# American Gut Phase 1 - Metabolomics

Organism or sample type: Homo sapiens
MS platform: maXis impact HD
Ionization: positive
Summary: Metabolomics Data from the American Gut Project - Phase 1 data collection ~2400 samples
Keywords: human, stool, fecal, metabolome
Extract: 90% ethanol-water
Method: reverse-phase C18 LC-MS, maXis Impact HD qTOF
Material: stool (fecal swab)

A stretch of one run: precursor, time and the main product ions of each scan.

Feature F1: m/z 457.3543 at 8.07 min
89.0540: 6
133.0846: 7
175.1035: 9
199.1300: 7
284.2642: 4
309.2756: 6
310.2799: 5
311.2938: 100
312.2995: 42
363.2119: 4
381.3419: 4
415.2969: 5
417.0600: 5
425.3536: 5
428.4030: 4
439.0426: 9
454.3411: 15
457.3605: 53

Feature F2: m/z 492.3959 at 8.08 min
89.0612: 8
98.1045: 9
133.0649: 9
135.0859: 7
157.1250: 5
217.2016: 11
227.1949: 9
238.1658: 8
283.2643: 74
284.2644: 7
285.1785: 10
287.2769: 8
308.6888: 7
311.2974: 100
312.2945: 31
319.2054: 7
340.2432: 12
369.3059: 12
433.3226: 8
457.3771: 8
489.3524: 9

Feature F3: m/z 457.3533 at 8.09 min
83.0901: 7
85.1050: 9
86.1050: 7
87.0468: 5
97.0754: 8
133.0869: 6
199.1331: 5
223.1708: 6
269.2431: 9
311.2970: 61
312.2948: 23
313.3195: 7
317.1030: 4
327.2032: 5
383.3294: 7
400.1660: 7
454.3272: 3
455.3304: 15
457.3575: 100

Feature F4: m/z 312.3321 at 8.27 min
87.9855: 12
109.1035: 6
121.1097: 6
131.0870: 10
145.1032: 6
155.0750: 12
159.1260: 8
161.1348: 9
273.7126: 10
295.2834: 8
310.2828: 5
310.3146: 10
312.3287: 100

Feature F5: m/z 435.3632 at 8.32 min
98.9847: 100
115.0568: 4
116.9926: 8
121.1023: 5
140.0112: 4
151.0051: 4
151.1527: 6
179.0054: 4
196.1096: 4
196.9671: 3
200.1825: 3
201.1513: 4
211.1352: 3
267.1759: 4
268.0932: 4
283.2632: 10
333.3338: 4
348.0640: 6
433.2941: 7

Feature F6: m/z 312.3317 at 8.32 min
85.1006: 94
95.0881: 73
102.0933: 67
119.0871: 51
156.1366: 67
158.1536: 79
173.1316: 67
187.1327: 88
187.1535: 100
200.8581: 76
270.2789: 48
274.8834: 51
293.7830: 82
295.1816: 94
310.3703: 58

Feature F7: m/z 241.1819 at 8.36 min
84.0819: 40
85.1003: 100

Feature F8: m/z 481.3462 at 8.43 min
85.0644: 6
87.0436: 6
103.0352: 5
169.1587: 5
175.1308: 6
191.1814: 6
241.1556: 4
256.2634: 6
313.2794: 4
314.2441: 5
361.3396: 5
370.2767: 4
409.3093: 5
437.3669: 4
467.3578: 6
478.3091: 4
479.2170: 3
479.5121: 5
481.3479: 100

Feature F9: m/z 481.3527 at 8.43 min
95.0901: 10
103.0745: 3
133.1023: 4
164.1001: 5
196.1343: 5
203.1344: 4
261.1513: 3
279.2217: 3
283.1776: 5
311.3059: 5
327.3336: 4
345.3102: 3
361.3059: 3
363.3296: 3
363.3689: 4
376.3399: 5
411.2049: 3
439.2556: 4
453.3462: 3
479.2431: 7
479.3875: 3
481.3536: 100

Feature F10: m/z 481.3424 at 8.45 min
123.1198: 8
203.1440: 7
227.1990: 5
378.8495: 5
409.3004: 5
423.3272: 6
466.3549: 5
478.9554: 4
481.3479: 100

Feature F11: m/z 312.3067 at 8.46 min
85.1016: 89
111.0843: 74
159.0879: 97
165.1640: 60
172.9807: 77
219.8660: 66
247.2583: 100
309.0317: 49
310.0877: 57

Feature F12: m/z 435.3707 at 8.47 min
98.9640: 6
98.9844: 100
109.1023: 5
116.9841: 5
117.0002: 6
162.1291: 5
164.9849: 7
177.1202: 6
179.0039: 4
180.9795: 9
197.0086: 3
210.9811: 4
214.9697: 4
229.0107: 9
230.9829: 4
237.1320: 5
420.4566: 6
433.2988: 16
433.3593: 4

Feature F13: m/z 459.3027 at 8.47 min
84.0885: 10
117.0705: 16
132.0538: 9
171.1409: 21
177.1127: 7
199.1778: 12
227.2025: 27
235.0499: 24
283.2542: 7
289.0936: 7
291.1196: 11
311.2969: 100
312.2675: 8
312.3007: 18
323.2784: 8
323.2926: 11
347.1774: 15
403.2452: 11
411.3268: 10
439.3200: 6
457.2664: 12
457.3112: 12

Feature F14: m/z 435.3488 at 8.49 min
98.9838: 100
175.1348: 6
178.9989: 12
180.9820: 9
194.9967: 12
197.0092: 5
197.9772: 4
198.9931: 4
213.0041: 7
215.1479: 4
247.1507: 5
249.0724: 6
267.1790: 10
270.0906: 8
281.1940: 5
283.1186: 11
337.2694: 9
357.2293: 8
420.3639: 6
433.2736: 9
433.3021: 18
433.3571: 4

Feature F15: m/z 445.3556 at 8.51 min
107.0685: 4
115.0765: 7
123.1165: 6
133.0958: 8
167.0518: 5
183.2154: 5
221.1354: 5
267.2662: 4
283.2586: 5
311.2943: 100
312.2983: 14
327.1983: 5
328.2856: 4
369.3035: 4
399.2290: 8
403.3052: 5
406.3243: 3
443.3407: 9
443.3818: 3

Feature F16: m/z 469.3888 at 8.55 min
111.0816: 2
155.1510: 3
229.2100: 2
230.2495: 2
231.2214: 2
311.3001: 3
436.3113: 2
467.3356: 54
467.7565: 2
469.3878: 100

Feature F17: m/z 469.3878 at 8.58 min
87.0443: 2
87.0783: 3
138.0636: 2
151.1519: 2
155.0230: 2
205.0706: 2
213.1777: 1
228.2099: 1
253.2462: 2
265.1733: 2
291.3024: 3
345.0912: 1
349.3586: 1
421.0306: 2
450.2660: 1
465.4441: 2
466.2903: 1
466.3215: 1
466.5005: 1
467.3338: 15
467.3756: 6
469.3849: 100

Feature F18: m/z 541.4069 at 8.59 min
117.0943: 4
146.0943: 3
168.1043: 3
171.1397: 3
177.1072: 2
191.1474: 2
199.1320: 3
200.1469: 3
203.1280: 2
282.2789: 6
283.2661: 14
300.2586: 2
309.2788: 2
311.2923: 3
313.3044: 2
356.2149: 2
521.3669: 2
538.5129: 4
538.8772: 2
539.3958: 8
539.4319: 7
541.4105: 100

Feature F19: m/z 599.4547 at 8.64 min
81.0329: 3
87.0441: 3
115.1114: 3
117.0936: 2
133.0850: 6
185.1361: 3
197.0179: 2
199.1751: 2
203.1272: 2
210.8135: 2
227.2012: 41
228.2041: 5
255.2342: 2
278.2158: 2
283.2666: 4
301.2135: 3
311.3013: 4
345.3510: 4
465.3908: 2
477.4016: 3
597.4214: 4
599.4502: 100

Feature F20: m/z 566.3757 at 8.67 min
85.0999: 3
95.0843: 4
117.0924: 10
133.0879: 15
135.1101: 4
171.1389: 3
175.1417: 5
183.1714: 6
199.1646: 4
227.2009: 100
228.2077: 12
282.2780: 8
309.2876: 7
309.3257: 4
310.3112: 11
311.2900: 6
341.1985: 4
531.1852: 4
563.3758: 6
563.8875: 4
564.4036: 9
566.3758: 82

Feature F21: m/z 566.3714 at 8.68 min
117.0595: 4
133.0925: 4
171.1416: 4
177.1138: 5
181.0880: 4
183.1808: 6
227.1160: 4
227.2004: 56
228.2074: 8
239.1536: 4
255.2318: 4
271.2213: 4
272.1964: 4
283.2581: 8
291.2158: 5
310.3063: 12
311.2895: 5
312.3094: 4
325.3151: 5
563.3853: 7
564.3882: 7
566.3755: 100

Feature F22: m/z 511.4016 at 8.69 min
109.1037: 3
117.1044: 2
121.1000: 2
133.0875: 3
145.0999: 2
189.1652: 2
199.0888: 2
227.1993: 8
228.2018: 3
229.2001: 3
256.2611: 5
283.2579: 2
285.3028: 4
331.3349: 2
445.8483: 2
496.1056: 2
508.5475: 46
508.6897: 3
509.3802: 3
509.4818: 2
509.5477: 27
511.3973: 100

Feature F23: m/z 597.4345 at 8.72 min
339.3250: 1
597.4346: 100

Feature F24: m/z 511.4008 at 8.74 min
83.0843: 4
89.0600: 4
109.1002: 9
160.1326: 3
165.1739: 4
193.1185: 4
227.2012: 48
256.2619: 5
257.1716: 7
274.2670: 4
283.2366: 4
283.2571: 4
284.2921: 8
369.2824: 4
499.5030: 4
508.5441: 93
509.2368: 5
509.3844: 6
509.4888: 4
509.5512: 45
509.8063: 4
511.3957: 100

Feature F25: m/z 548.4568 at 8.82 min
89.0644: 35
117.0907: 41
146.1081: 18
171.1364: 51
172.1460: 25
175.1359: 31
178.1111: 21
199.1688: 48
200.1766: 53
227.2017: 100
233.1710: 19
255.2339: 93
256.2256: 21
264.2165: 27
282.2854: 16
296.2780: 15
297.2833: 21
311.2915: 37
331.2403: 15
489.4038: 16
545.3687: 28
548.4597: 45

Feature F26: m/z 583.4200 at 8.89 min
117.0928: 9
133.0839: 18
137.1337: 8
158.1233: 7
171.1407: 15
198.9087: 9
204.0067: 7
271.0646: 7
283.2624: 11
290.0998: 11
311.9537: 11
312.2970: 10
314.2979: 7
393.9667: 12
463.4084: 8
475.9563: 8
475.9902: 8
539.4255: 10
558.0110: 13
581.3602: 9
581.4323: 42
583.4191: 100

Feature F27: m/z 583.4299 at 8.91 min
94.0727: 45
100.0807: 48
117.0938: 42
125.1400: 39
133.0860: 54
137.1262: 54
158.0802: 61
175.1319: 69
265.2552: 49
280.2634: 90
282.2826: 91
283.2637: 93
340.3362: 45
346.3615: 40
363.2968: 46
385.3755: 45
390.0054: 48
515.9631: 58
553.4343: 42
563.4872: 64
580.4158: 51
581.4322: 100

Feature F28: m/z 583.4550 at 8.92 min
81.0711: 18
89.0568: 20
109.1055: 15
121.0826: 31
177.1075: 19
186.1071: 18
193.1969: 21
214.9982: 19
219.1531: 19
276.1578: 21
280.2595: 16
283.2633: 27
329.2686: 23
388.3550: 15
456.3446: 25
459.4885: 15
465.3032: 16
535.5061: 17
558.0157: 45
581.4263: 64
581.5294: 18
583.4591: 100

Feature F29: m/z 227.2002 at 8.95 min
83.0855: 6
227.1992: 100

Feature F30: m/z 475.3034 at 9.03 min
98.9847: 100
249.1702: 3
251.0488: 6
267.1747: 18
307.1054: 8
361.2971: 3
435.3634: 13
436.3699: 9
473.3068: 4

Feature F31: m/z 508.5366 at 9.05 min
89.0633: 24
111.1157: 16
133.0890: 22
147.0687: 12
165.1600: 23
177.1155: 27
227.2032: 100
228.1994: 30
248.0634: 19
282.2841: 13
311.3038: 12
423.3299: 22
506.8926: 18

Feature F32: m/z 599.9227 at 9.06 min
87.0444: 56
131.0700: 14
133.0687: 14
133.0867: 16
135.0820: 19
147.1108: 14
167.0461: 15
175.1334: 14
204.1591: 19
227.1980: 100
228.2049: 38
231.9802: 16
253.1534: 14
255.2007: 27
255.2355: 83
275.7060: 15
307.7152: 18
387.9828: 18
399.2458: 18
409.3561: 16
597.3736: 16
597.4293: 39

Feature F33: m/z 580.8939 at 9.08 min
87.0428: 26
175.1334: 41
186.1255: 28
200.1318: 28
215.1455: 23
227.2012: 100
228.2122: 26
233.1707: 29
254.2872: 24
255.2329: 63
256.2100: 24
282.2807: 61
286.8709: 48
291.2155: 38
299.3005: 23
310.3128: 22
341.3152: 36
351.2274: 22
487.3238: 22
578.4144: 27
578.9122: 38
579.2419: 38

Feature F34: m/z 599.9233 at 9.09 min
85.0998: 18
87.0427: 46
115.0748: 31
117.0921: 33
133.0892: 38
203.1297: 27
210.1608: 21
227.2022: 100
235.1331: 26
255.2324: 48
256.2337: 18
262.1805: 16
277.2151: 20
342.2675: 21
396.3655: 18
458.2818: 24
484.2966: 18
594.3945: 23
597.4241: 46
597.4870: 18
598.4208: 34
599.9252: 73

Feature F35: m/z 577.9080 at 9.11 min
81.0301: 26
108.0743: 22
115.0818: 34
117.0931: 45
135.1087: 24
139.0734: 34
175.1357: 67
186.1238: 87
215.1489: 46
227.1989: 52
228.2105: 21
233.1729: 100
244.1704: 42
255.2283: 29
273.1886: 43
282.2790: 59
283.2769: 34
389.2547: 44
430.2833: 22
575.3774: 34
575.4181: 68
577.9050: 27

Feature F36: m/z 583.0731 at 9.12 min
109.1013: 7
117.0905: 13
165.1551: 6
186.0985: 10
215.1452: 7
227.1997: 8
244.1632: 8
255.2234: 9
282.2770: 8
283.2824: 9
291.2209: 7
323.3093: 8
324.2668: 8
325.2955: 8
329.9661: 7
371.2356: 7
409.3718: 7
464.3954: 6
558.0141: 10
580.3849: 100
580.8931: 76
581.4022: 21

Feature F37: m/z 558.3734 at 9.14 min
107.9659: 10
124.0869: 51
125.0916: 24
128.1122: 11
161.1318: 11
166.1293: 12
173.0798: 11
175.1353: 10
227.2008: 24
255.2344: 45
256.2373: 15
300.2786: 11
321.2745: 11
349.3201: 12
351.7452: 11
515.3209: 15
555.4288: 14
555.5392: 13
555.8920: 13
556.3671: 23
556.4046: 20
558.3724: 100

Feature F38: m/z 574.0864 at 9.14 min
115.0763: 11
117.0920: 100
135.1042: 9
146.1123: 10
175.1319: 31
177.1259: 9
186.1239: 29
221.1600: 20
227.1983: 11
229.2194: 10
233.1736: 58
244.1708: 12
253.1943: 10
255.2306: 17
273.1904: 10
291.2143: 14
313.1998: 15
331.2090: 13
571.3460: 11
571.4011: 14
572.0478: 11
572.4113: 9

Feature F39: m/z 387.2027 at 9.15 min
105.0701: 9
110.1170: 12
121.1075: 10
129.1112: 7
171.1259: 12
190.1620: 11
209.0136: 5
255.2406: 11
265.2120: 6
283.1470: 8
283.2604: 10
305.1458: 6
339.3489: 11
341.2018: 14
385.2975: 12
385.3473: 25
387.1982: 100

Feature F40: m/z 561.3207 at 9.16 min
85.0927: 4
87.0444: 5
98.9844: 6
109.0981: 4
115.0844: 5
124.0878: 12
125.0905: 7
227.2001: 7
247.2456: 4
281.2952: 23
282.2812: 92
283.2853: 5
299.3084: 26
309.3274: 15
310.3121: 100
311.2915: 7
327.3350: 12
457.2766: 4
558.3762: 7
558.8870: 8
559.3766: 26
561.3247: 35

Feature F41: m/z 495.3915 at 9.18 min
85.8690: 11
88.0463: 6
89.0617: 7
98.9862: 100
155.0131: 6
157.1251: 9
171.1380: 6
175.1457: 6
177.1278: 5
179.1077: 7
203.1282: 9
255.2329: 21
267.1714: 10
269.3010: 6
361.3837: 5
373.3761: 6
395.3593: 8
435.3629: 22
480.4856: 6
493.2217: 8
493.5257: 7
493.5590: 11

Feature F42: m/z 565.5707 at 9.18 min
175.1318: 4
281.2958: 14
282.2803: 100
283.2838: 15
284.2878: 4
299.3086: 18
300.3097: 6
309.3285: 14
310.3116: 91
311.3153: 25
312.3160: 4
327.3389: 20
328.3354: 3
562.3290: 3
565.5681: 76

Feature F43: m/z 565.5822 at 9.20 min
281.2961: 18
282.2808: 100
283.2832: 15
299.3067: 14
300.3096: 4
309.3288: 18
310.3108: 93
311.3157: 23
327.3385: 17
328.3348: 4

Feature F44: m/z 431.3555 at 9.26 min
85.1018: 3
98.9844: 100
102.0565: 5
106.0501: 4
109.1011: 6
111.1137: 3
147.1169: 4
151.0795: 5
159.0790: 4
164.9837: 4
165.0873: 5
167.0678: 13
177.0940: 4
193.0838: 4
221.1074: 4
249.1449: 4
267.1712: 4
336.8799: 4
397.2282: 4
429.2815: 6
429.3755: 12
431.3601: 17

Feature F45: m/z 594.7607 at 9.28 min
81.0307: 25
87.0428: 13
99.0818: 26
115.0745: 19
117.0915: 100
133.0843: 13
158.1190: 12
175.1329: 52
186.1235: 11
215.1459: 16
227.2005: 20
233.1767: 13
244.1743: 11
291.2261: 19
310.3146: 31
311.2917: 27
311.3305: 17
312.3229: 16
327.3360: 17
407.3076: 16
591.3688: 26
592.8764: 11

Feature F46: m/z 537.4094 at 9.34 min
101.0663: 8
175.1429: 5
198.9089: 5
223.0659: 4
228.2131: 4
229.9118: 4
247.1972: 6
254.2356: 4
255.2355: 13
281.2834: 5
282.2821: 32
283.2653: 6
300.3039: 8
301.0806: 4
310.3027: 9
332.1011: 7
355.0766: 4
356.1852: 5
460.0760: 5
534.3236: 4
535.4725: 5
537.4118: 100

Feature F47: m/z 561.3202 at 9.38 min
88.0479: 7
117.0912: 10
124.0840: 14
125.0906: 6
135.1182: 5
210.1186: 7
215.1622: 6
227.2009: 5
247.2410: 6
265.1485: 7
265.2550: 7
282.2789: 31
299.2955: 7
299.3215: 6
301.2235: 7
309.3262: 22
310.3101: 36
393.2285: 6
515.3391: 10
559.3836: 61
559.5311: 10
561.3240: 100

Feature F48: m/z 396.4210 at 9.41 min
113.8659: 10
172.1659: 9
200.2115: 11
229.2391: 5
312.3286: 4
322.2696: 7
380.3340: 5
394.3466: 4
394.4114: 5
396.4261: 100

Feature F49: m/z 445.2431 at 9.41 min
81.0691: 8
84.0912: 9
124.1154: 7
138.0562: 6
148.0894: 8
178.0775: 7
327.2985: 6
360.0334: 6
385.3492: 7
397.2433: 10
399.2251: 7
402.3864: 5
424.3857: 5
426.2832: 6
443.1809: 6
443.3330: 37
445.2393: 100

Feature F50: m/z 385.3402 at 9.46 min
83.0874: 6
94.0050: 5
95.0726: 4
109.0662: 14
111.1216: 4
123.0859: 4
123.1211: 6
161.1304: 9
173.1322: 4
177.1268: 3
191.1753: 3
200.1496: 4
203.1759: 4
217.1583: 3
241.1961: 5
255.2321: 4
264.1689: 3
283.1520: 3
338.3470: 9
383.2798: 4
383.3568: 6
385.3447: 100

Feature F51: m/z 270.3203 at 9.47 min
81.0683: 7
254.2423: 10
270.3171: 100

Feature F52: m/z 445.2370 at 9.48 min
89.0616: 11
191.1511: 11
341.2084: 7
343.2032: 10
356.1968: 7
398.3099: 9
399.2310: 18
443.2607: 7
443.3411: 29
445.2402: 100

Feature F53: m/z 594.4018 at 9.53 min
87.0454: 15
158.1213: 5
177.1123: 5
211.2129: 8
221.1599: 7
227.2009: 17
228.2039: 6
280.2678: 9
286.9305: 5
310.3101: 36
311.2994: 11
312.3072: 10
421.2065: 5
433.2939: 7
533.4705: 4
535.4335: 9
537.4962: 4
591.3237: 7
591.9388: 7
592.4073: 12
592.9014: 7
594.4029: 100

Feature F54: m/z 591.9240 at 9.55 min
85.1034: 42
96.0909: 35
117.0939: 31
133.0869: 59
175.1315: 41
177.0546: 40
215.1555: 68
227.1999: 47
233.1617: 31
290.1213: 51
309.3401: 31
310.3102: 100
311.2893: 42
311.3190: 35
311.9616: 31
473.4317: 41
485.3233: 46
509.3813: 36
589.3235: 31
589.3460: 36
589.4119: 85
589.4808: 33

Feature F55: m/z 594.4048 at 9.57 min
81.0732: 9
87.0422: 8
121.1030: 8
153.1289: 8
157.1068: 8
163.1518: 10
221.1392: 7
227.2003: 13
229.1583: 8
250.1640: 7
255.2290: 17
259.2207: 9
310.3125: 16
311.2919: 13
311.3188: 17
312.2954: 8
327.3345: 14
592.3805: 8
592.4282: 14
592.5095: 9
592.5839: 8
594.4030: 100

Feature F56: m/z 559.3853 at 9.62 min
81.0312: 6
87.0462: 9
98.9877: 9
124.0867: 55
145.0918: 6
193.1246: 7
203.1235: 7
209.1923: 8
227.2054: 5
245.1530: 7
267.1782: 7
270.3157: 7
310.3069: 5
311.3016: 9
375.4082: 8
457.3013: 6
485.5093: 8
528.4059: 5
541.3526: 10
557.3771: 16
557.5405: 7
559.3793: 100

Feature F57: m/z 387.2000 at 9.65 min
78.9451: 10
97.0654: 8
105.0680: 8
135.1111: 8
191.1750: 6
309.1935: 6
335.2670: 8
341.1960: 13
371.2253: 5
385.2533: 17
385.2919: 6
387.2028: 100

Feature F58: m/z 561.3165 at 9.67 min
98.9835: 4
124.0877: 51
124.8484: 4
125.0890: 6
133.0820: 8
203.1830: 4
206.1451: 5
282.2795: 9
298.2164: 5
310.3126: 8
399.2387: 4
427.4748: 4
428.1885: 6
435.3608: 11
469.3536: 5
515.3193: 12
555.2126: 4
558.3730: 8
558.3989: 8
559.3093: 7
559.3815: 100
561.3246: 93

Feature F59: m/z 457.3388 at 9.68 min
122.0115: 8
131.0838: 6
172.1471: 7
275.1216: 7
287.0149: 7
289.1536: 7
295.1942: 10
313.2794: 8
319.2202: 5
391.3066: 5
395.1721: 6
413.2480: 7
451.5023: 11
455.3360: 16
457.3419: 100

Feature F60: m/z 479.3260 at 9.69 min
87.0432: 6
98.9847: 100
151.1507: 6
253.0392: 5
267.1792: 4
268.1835: 7
284.2674: 5
285.1740: 8
312.2957: 5
372.6974: 7
375.8170: 6
435.3555: 22
436.3713: 14
437.3708: 7
476.2893: 5
476.4061: 5
477.2118: 4
479.3254: 50

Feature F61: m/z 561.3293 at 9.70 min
124.0869: 29
125.0727: 5
125.0913: 3
126.0637: 4
129.1031: 3
173.0372: 4
219.0466: 5
243.9419: 4
282.2797: 11
310.3096: 4
327.3312: 4
351.2828: 4
458.2877: 3
469.3221: 4
472.3344: 3
479.3190: 4
515.3135: 4
516.3311: 7
559.3840: 100
561.3304: 41

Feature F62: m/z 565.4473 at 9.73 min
98.9862: 5
127.1480: 4
132.1042: 4
281.2922: 5
282.2781: 28
283.2871: 5
284.2763: 4
299.3042: 6
309.3245: 7
310.3134: 13
311.3121: 8
327.3455: 5
337.3152: 5
344.2921: 7
420.2017: 4
479.3307: 5
562.3273: 17
562.3994: 6
563.3349: 17
563.3732: 10
563.4686: 5
565.4468: 100

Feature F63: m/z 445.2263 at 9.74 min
149.0943: 19
152.0838: 16
230.1913: 17
230.2656: 19
256.2388: 14
287.2336: 11
341.2006: 15
353.2286: 16
379.2308: 12
399.2333: 20
443.2342: 17
443.3011: 100
